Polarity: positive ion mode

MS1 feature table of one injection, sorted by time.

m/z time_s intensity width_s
139.989 381 1.8e1 6
111.517 381 1.3e1 7
171.989 383 1.7e1 4
169.977 384 2.2e1 14
154.994 384 1.7e1 5
115.968 385 2.0e1 5
100.509 385 2.0e1 6
184.984 385 1.2e1 4
159.968 386 1.8e1 3
141.957 387 5.5e1 9
195.138 387 2.0e1 3
269.139 389 2.8e1 4
258.881 389 1.4e1 4
182.985 390 1.6e1 4
110.017 391 2.5e1 11
112.016 392 3.4e1 10
154.983 392 1.6e1 4
112.959 393 2.5e1 9
186.956 394 6.5e1 24
171.991 394 2.3e1 4
115.964 394 2.1e1 8
114.970 396 1.3e1 4
112.017 396 3.2e1 8
143.959 396 1.5e1 11
158.000 397 1.7e1 8
169.974 399 2.2e1 7
145.929 399 1.5e1 5
182.975 399 1.4e1 4
128.951 401 6.3e1 5
141.957 402 5.1e1 11
111.985 403 2.8e1 10
158.001 403 1.5e1 4
171.994 404 2.3e1 15
111.520 404 1.2e1 9
141.959 405 5.1e1 8
145.932 406 1.6e1 11
112.016 407 3.9e1 26
158.000 407 1.1e1 3
149.952 408 1.5e1 3
115.966 408 2.7e1 21
100.509 408 2.2e1 12
169.976 409 1.9e1 4
114.969 410 1.5e1 12
143.964 411 1.9e1 4
141.961 411 5.2e1 7
187.962 412 1.2e1 3
143.959 413 1.7e1 3
156.969 413 1.5e1 6
159.961 414 1.3e1 6
415.158 417 2.2e1 5
110.018 418 3.1e1 32
169.978 419 1.9e1 9
186.955 419 5.8e1 22
599.300 419 5.1e1 4
171.997 419 1.6e1 4
497.143 421 6.3e1 5
157.998 421 1.6e1 6
154.991 421 2.1e1 8
111.519 422 1.4e1 8
145.937 423 2.1e1 9
111.987 424 2.6e1 14
156.967 424 1.9e1 4
430.001 425 2.1e1 4
330.079 425 1.7e1 5
184.980 425 1.7e1 4
171.992 426 2.4e1 11
114.975 426 1.5e1 9
549.144 427 1.7e1 4
149.132 429 6.4e1 4
266.062 429 6.4e1 5
360.274 429 4.9e1 4
257.189 429 3.8e1 5
311.220 429 2.3e1 4
385.148 429 4.5e1 6
112.014 429 3.0e1 3
159.118 429 2.4e1 3
387.147 429 1.9e1 6
167.143 429 1.2e1 4
365.142 430 4.6e1 5
235.164 431 2.0e1 4
156.965 431 1.4e1 6
497.140 432 5.6e1 4
267.066 432 1.8e1 4
297.220 434 1.3e1 3
186.956 434 5.4e1 9
110.017 435 2.8e1 14
115.967 436 2.6e1 16
159.960 436 1.2e1 5
114.972 436 1.7e1 8
141.960 437 6.6e1 25
158.002 437 1.7e1 14
112.016 438 4.1e1 11
528.154 438 3.3e1 6
100.507 439 2.4e1 5
117.936 439 1.5e1 6
169.977 439 2.4e1 5
114.975 440 1.8e1 3
130.004 442 1.2e1 3
156.971 442 2.2e1 9
159.966 443 1.9e1 7
396.223 443 2.4e1 5
111.518 444 1.7e1 8
401.184 445 3.4e1 4
186.957 445 6.7e1 16
139.986 445 2.2e1 11
145.933 445 2.2e1 6
112.018 446 3.8e1 8
269.170 446 1.8e1 3
258.881 447 1.3e1 4
113.018 448 1.2e1 4
110.018 449 2.8e1 18
154.990 451 2.4e1 12
165.126 452 5.2e1 6
323.084 452 4.2e1 3
112.015 452 4.0e1 17
111.984 453 3.7e1 21
141.957 453 4.5e1 6
159.963 453 1.7e1 4
184.991 454 1.2e1 4
266.059 454 7.3e1 5
267.072 454 3.0e1 4
612.284 454 2.1e1 4
385.167 455 6.1e1 7
149.133 455 6.0e1 6
133.101 455 2.5e1 3
171.099 455 1.5e1 4
362.289 455 4.4e1 5
159.117 455 3.0e1 6
169.977 456 1.8e1 5
111.521 456 1.4e1 4
182.980 457 1.8e1 6
128.953 457 6.1e1 8
143.956 458 1.2e1 5
112.964 458 1.3e1 3
241.880 459 1.7e1 6
598.317 459 6.9e1 3
599.308 460 3.7e1 4
601.333 460 1.9e1 2
485.235 460 6.1e1 4
273.082 460 3.8e1 3
105.071 460 1.6e1 6
114.968 460 1.2e1 4
135.117 461 3.6e1 4
133.102 461 3.3e1 6
536.140 461 2.2e1 2
121.102 461 2.0e1 5
452.214 461 1.9e1 4
237.144 461 7.2e1 7
180.147 461 7.0e1 6
227.125 461 4.7e1 5
119.085 461 3.5e1 5
162.138 462 4.7e1 7
268.075 462 2.9e1 5
111.521 462 1.5e1 3
280.094 463 2.4e1 4
239.074 464 2.3e1 3
169.977 464 2.1e1 10
241.888 466 2.2e1 4
155.000 466 1.6e1 5
186.960 467 6.1e1 6
115.965 467 2.3e1 9
159.964 467 1.8e1 6
117.930 467 1.2e1 7
171.990 468 1.8e1 4
111.982 469 2.9e1 9
141.960 471 5.8e1 16
111.520 471 1.6e1 7
112.016 472 5.3e1 24
117.956 472 1.7e1 5
149.954 473 1.3e1 8
143.956 474 2.0e1 4
145.935 475 2.7e1 6
684.264 475 1.3e1 3
301.254 475 6.9e1 6
257.225 475 2.5e1 9
638.238 476 6.8e1 5
607.304 476 6.1e1 3
156.968 476 2.1e1 3
636.217 476 2.1e1 6
485.283 476 1.4e1 3
531.294 477 3.3e1 6
115.967 477 2.6e1 4
241.885 477 1.7e1 6
111.985 477 3.1e1 9
187.958 477 1.4e1 2
607.314 478 4.1e1 5
100.508 478 2.7e1 28
159.966 478 1.9e1 4
303.878 478 1.2e1 5
114.974 479 1.6e1 3
638.227 480 3.4e1 4
154.990 480 2.3e1 11
111.521 480 1.4e1 2
114.970 481 1.8e1 9
115.963 481 1.9e1 4
153.982 481 1.2e1 3
100.509 482 2.4e1 7
145.926 483 1.5e1 6
111.518 484 1.5e1 8
169.978 486 2.3e1 6
171.997 486 1.8e1 6
182.983 486 1.7e1 5
139.988 486 2.8e1 11
100.506 487 2.2e1 7
117.935 487 1.3e1 4
111.983 487 3.3e1 14
149.026 488 1.6e1 8
186.961 489 5.8e1 3
141.957 490 5.5e1 10
112.014 490 5.2e1 5
145.931 492 2.6e1 7
115.966 492 3.2e1 17
143.960 494 1.9e1 9
139.988 495 2.6e1 5
117.956 495 1.3e1 7
241.882 495 2.2e1 5
111.522 495 1.4e1 4
112.957 496 2.1e1 13
113.012 497 1.4e1 5
241.886 498 2.3e1 8
111.517 498 1.6e1 7
186.957 499 6.9e1 48
171.993 499 1.9e1 13
228.193 499 1.6e1 5
258.884 500 2.1e1 4
137.980 500 1.5e1 4
126.958 500 1.3e1 2
139.988 501 2.6e1 13
112.014 501 4.7e1 6
115.963 501 2.3e1 5
140.992 501 1.9e1 7
184.978 501 1.7e1 3
110.018 502 3.2e1 64
159.964 502 2.0e1 5
169.978 502 2.7e1 12
141.960 503 6.8e1 16
143.958 503 1.9e1 10
159.967 505 2.2e1 7
115.968 505 3.0e1 5
113.014 508 1.6e1 3
112.953 509 1.7e1 5
111.517 509 1.4e1 4
114.973 509 1.3e1 4
100.511 510 1.9e1 6
186.958 512 7.1e1 18
182.958 512 1.4e1 5
139.983 512 2.0e1 6
182.985 513 1.6e1 3
171.995 515 2.2e1 7
184.977 515 1.5e1 5
111.984 515 2.9e1 20
115.964 515 2.9e1 12
112.962 515 2.8e1 5
110.015 518 3.3e1 7
265.104 519 3.1e1 11
112.016 520 6.0e1 51
111.983 522 3.3e1 14
112.957 523 2.4e1 9
159.964 524 1.8e1 4
158.001 524 1.3e1 11
169.982 525 2.1e1 5
184.982 526 1.9e1 13
114.974 526 1.3e1 5
159.961 527 1.8e1 3
141.960 528 6.4e1 32
258.881 528 1.8e1 3
139.985 529 2.7e1 5
143.958 529 2.0e1 8
145.931 529 1.7e1 3
171.991 529 2.1e1 3
100.011 530 1.2e1 8
156.970 530 1.9e1 5
147.961 532 1.2e1 5
186.956 533 7.2e1 19
140.993 533 1.6e1 7
149.949 533 1.5e1 3
145.931 533 1.6e1 4
182.985 534 1.7e1 4
110.018 535 3.8e1 32
112.959 535 1.9e1 6
186.961 536 6.8e1 5
184.992 537 1.7e1 3
141.959 537 6.1e1 18
115.965 538 2.7e1 24
159.966 540 2.0e1 6
157.999 541 1.1e1 5
113.016 541 1.5e1 5
303.882 541 1.4e1 8
141.963 542 6.1e1 5
369.163 542 1.7e1 4
419.224 543 6.8e1 16
404.203 543 6.0e1 12
121.064 543 5.6e1 5
112.961 543 2.8e1 4
241.885 543 2.1e1 3
105.070 544 7.3e1 13
466.219 544 4.7e1 4
433.240 544 3.1e1 5
790.380 544 2.3e1 6
145.950 544 1.7e1 6
137.987 544 1.4e1 3
267.120 544 4.5e1 4
114.964 544 1.2e1 3
466.224 545 5.1e1 8
425.137 546 2.1e1 5
267.126 546 3.8e1 7
139.989 546 3.4e1 7
281.099 547 2.5e1 5
258.887 547 1.7e1 3
143.962 547 2.8e1 12
140.993 548 1.3e1 4
486.094 548 2.6e1 4
433.234 549 2.9e1 6
159.966 549 2.0e1 6
156.967 549 1.6e1 6
467.237 549 1.2e1 3
112.958 552 2.0e1 6
141.000 553 1.5e1 5
121.065 553 4.3e1 6
186.960 554 6.5e1 4
111.518 555 2.0e1 21
112.961 555 2.1e1 4
303.884 555 1.7e1 4
141.959 556 5.7e1 5
111.982 556 2.9e1 21
241.884 556 2.9e1 11
145.946 556 1.5e1 3
243.880 557 1.2e1 4
140.996 559 1.2e1 11
158.003 561 1.2e1 6
113.014 561 1.2e1 4
241.887 564 3.5e1 5
145.923 564 1.6e1 5
182.975 564 2.6e1 4
154.988 564 2.3e1 6
141.959 565 5.4e1 5
139.988 565 2.6e1 5
157.995 565 1.2e1 3
113.009 566 1.3e1 3
112.960 566 2.2e1 7
143.960 567 2.0e1 3
182.983 569 2.2e1 5
143.952 570 1.9e1 3
171.989 570 1.8e1 5
159.965 571 2.1e1 4
130.966 572 6.0e1 34
169.979 572 2.2e1 7
142.965 573 1.1e1 5
113.016 573 1.4e1 6
159.969 575 1.4e1 3
141.961 576 6.8e1 23
112.955 576 1.3e1 5
101.072 576 1.2e1 7
145.926 577 1.8e1 6
143.960 578 2.2e1 12
111.519 579 2.8e1 10
114.970 579 1.5e1 7
186.956 580 6.1e1 19
139.990 581 3.3e1 13
139.988 581 3.6e1 15
112.515 582 1.3e1 7
303.887 582 1.2e1 8
111.983 583 2.2e1 3
169.981 583 2.0e1 9
184.983 586 2.0e1 6
111.522 586 1.8e1 4
115.964 587 2.9e1 23
171.992 587 1.3e1 8
112.961 588 1.8e1 9
112.954 588 1.8e1 5
241.885 589 3.0e1 4
145.947 589 1.9e1 4
117.960 589 1.4e1 4
183.082 590 3.9e1 6
154.989 590 2.5e1 10
112.519 590 1.4e1 6
111.979 591 2.4e1 6
157.999 591 1.5e1 7
303.880 593 1.4e1 4
258.890 593 1.9e1 4
111.518 594 2.9e1 5
113.017 594 1.8e1 3
140.996 594 1.7e1 4
241.883 595 3.1e1 11
111.984 596 2.5e1 21
112.519 596 1.4e1 4
113.013 596 1.3e1 7
145.957 597 1.4e1 7
114.976 597 1.3e1 5
141.962 599 6.4e1 17
114.970 599 1.5e1 2
460.271 601 1.5e1 5
130.968 603 6.1e1 12
171.994 603 1.3e1 3
140.998 603 1.8e1 10
415.210 604 4.0e1 13
139.989 604 3.6e1 7
186.960 604 6.0e1 12
156.966 605 1.8e1 5
143.962 606 3.3e1 13
